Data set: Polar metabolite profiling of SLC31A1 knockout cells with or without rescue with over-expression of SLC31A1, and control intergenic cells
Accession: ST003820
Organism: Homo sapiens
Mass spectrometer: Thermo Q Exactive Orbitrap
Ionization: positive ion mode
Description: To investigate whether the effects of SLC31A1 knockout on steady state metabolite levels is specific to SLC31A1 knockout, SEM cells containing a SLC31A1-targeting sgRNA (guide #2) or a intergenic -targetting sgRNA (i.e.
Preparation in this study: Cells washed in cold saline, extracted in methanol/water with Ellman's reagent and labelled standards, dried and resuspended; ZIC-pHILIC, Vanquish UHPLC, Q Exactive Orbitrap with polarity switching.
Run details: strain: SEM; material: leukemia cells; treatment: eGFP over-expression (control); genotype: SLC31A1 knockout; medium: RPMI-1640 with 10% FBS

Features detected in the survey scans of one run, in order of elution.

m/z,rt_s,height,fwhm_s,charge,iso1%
348.070,663,4.2e5,29,-,-
988.314,663,3.4e5,22,-,-
586.977,663,2.3e5,11,-,-
906.189,663,2.2e5,18,-,-
619.948,663,2.0e5,13,-,-
276.155,663,1.9e5,11,-,-
166.065,663,1.8e5,13,-,-
346.124,664,5.3e5,18,-,-
508.042,664,4.3e5,13,-,-
525.030,664,4.3e5,13,-,-
563.922,664,3.3e5,14,-,-
766.470,664,3.3e5,14,-,-
712.294,664,3.0e5,22,-,-
560.925,664,2.7e5,13,-,-
553.060,664,2.7e5,11,-,-
141.051,664,2.6e5,14,-,-
601.951,664,1.9e5,13,-,-
618.699,668,2.3e5,38,-,-
830.260,668,2.2e5,19,-,-
737.995,669,6.4e5,13,1,32
706.799,669,5.5e5,30,-,-
824.264,669,3.5e5,30,-,-
711.793,669,3.1e5,13,-,-
829.422,669,2.0e5,43,-,-
584.089,671,2.2e6,11,1,18
830.675,671,6.3e5,40,-,-
281.099,671,4.7e5,30,-,-
308.098,671,2.9e5,18,-,-
567.062,671,2.5e5,11,-,-
759.976,671,2.2e5,13,-,-
95.060,671,2.2e5,87,-,-
214.034,671,1.7e5,21,-,-
102.128,672,2.3e6,453,-,-
140.082,672,1.2e6,27,-,-
236.076,672,7.7e5,13,-,-
206.066,672,7.0e5,13,-,-
176.037,672,6.4e5,10,-,-
137.059,672,5.5e5,48,-,-
266.088,672,5.1e5,29,-,-
319.063,672,5.0e5,13,-,-
149.023,672,3.9e5,464,-,-
711.936,672,3.7e5,33,-,-
426.991,672,3.5e5,13,-,-
342.139,672,3.2e5,13,-,-
314.108,672,3.2e5,14,-,-
140.143,672,2.3e5,66,-,-
411.029,672,2.2e5,11,-,-
136.057,672,2.0e5,19,-,-
282.082,672,1.8e5,35,-,-
210.061,674,1.7e6,10,-,-
589.044,674,6.6e5,13,-,-
369.100,674,3.0e5,10,-,-
100.039,674,2.3e5,18,-,-
720.367,674,2.2e5,35,-,-
611.026,674,2.1e5,10,-,-
279.071,674,1.9e5,11,-,-
222.061,674,1.8e5,11,-,-
252.993,675,7.4e5,35,-,-
231.011,675,3.2e5,11,-,-
482.997,675,2.1e5,29,-,-
319.113,677,7.7e5,13,-,-
231.061,677,5.4e5,11,-,-
136.056,677,2.1e5,40,-,-
175.144,679,1.4e6,14,1,9
191.066,679,9.5e5,14,-,-
744.083,679,6.3e5,13,1,30
217.129,679,2.6e5,46,-,-
172.060,679,2.2e5,19,-,-
343.040,679,2.1e5,11,-,-
341.096,679,2.0e5,13,-,-
538.084,679,1.9e5,13,-,-
303.047,680,9.4e5,18,-,-
364.065,680,8.7e5,13,-,-
136.057,680,2.3e5,13,-,-
831.921,682,1.8e5,32,-,-
116.034,683,8.0e5,13,-,-
222.108,683,3.8e5,11,-,-
131.045,683,3.8e5,13,-,-
74.024,683,2.5e5,14,-,-
308.064,683,2.3e5,14,-,-
408.161,683,2.1e5,13,-,-
150.998,683,1.8e5,16,-,-
137.071,683,1.8e5,45,-,-
159.040,685,2.4e6,13,1,6
621.444,685,1.6e6,38,-,-
88.039,685,1.1e6,13,-,-
215.006,685,8.2e5,14,-,-
221.014,685,5.9e5,11,-,-
156.027,685,5.7e5,11,-,-
375.076,685,3.1e5,11,-,-
436.192,685,2.3e5,13,-,-
706.016,685,2.0e5,11,-,-
343.054,687,2.3e6,11,1,14
993.707,687,1.1e6,26,-,-
993.105,687,4.2e5,11,-,-
287.087,687,4.0e5,13,-,-
631.170,687,3.5e5,8,-,-
434.106,687,2.4e5,11,-,-
240.059,687,1.9e5,10,-,-
710.508,688,2.5e6,21,-,-
